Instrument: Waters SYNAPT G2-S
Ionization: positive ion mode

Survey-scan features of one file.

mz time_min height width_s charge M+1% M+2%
1168.388 6.00 1.9e4 13 - - -
1176.518 6.00 1.8e4 12 - - -
1110.964 6.00 1.7e4 9 - - -
1045.900 6.00 1.6e4 4 - - -
995.177 6.00 1.6e4 3 - - -
1168.321 6.00 1.6e4 5 - - -
995.385 6.00 1.5e4 3 - - -
1171.704 6.00 1.5e4 5 - - -
1108.082 6.00 1.5e4 4 - - -
1098.863 6.00 1.5e4 7 - - -
1107.065 6.00 1.5e4 5 - - -
1050.295 6.00 1.4e4 6 2 91 -
1121.311 6.00 1.3e4 11 - - -
1168.094 6.00 1.2e4 4 - - -
1121.715 6.00 1.2e4 7 - - -
1050.354 6.02 1.0e4 7 2 65 -
1050.462 6.03 1.1e4 10 3 120 -
1181.773 6.05 7.4e4 8 - - -
1181.583 6.05 5.0e4 5 - - -
1181.889 6.05 4.7e4 7 - - -
936.721 6.05 2.3e4 3 - - -
936.661 6.05 2.0e4 3 - - -
1133.907 6.05 1.4e4 6 - - -
945.765 6.05 1.1e4 6 - - -
1181.455 6.07 3.6e4 7 2 115 -
1177.206 6.07 1.0e4 8 - - -
1112.317 6.08 5.1e4 6 - - -
1112.135 6.08 4.6e4 6 - - -
1182.021 6.08 3.5e4 10 - - -
1101.960 6.08 2.9e4 6 - - -
1112.374 6.08 2.7e4 15 - - -
1097.490 6.08 2.7e4 6 - - -
1176.392 6.08 2.1e4 5 - - -
1097.952 6.08 2.0e4 6 - - -
1102.020 6.08 1.9e4 7 - - -
1098.015 6.08 1.8e4 6 - - -
1050.691 6.08 1.7e4 8 - - -
1101.069 6.08 1.7e4 4 - - -
1097.887 6.08 1.6e4 5 - - -
1050.631 6.08 1.1e4 8 - - -
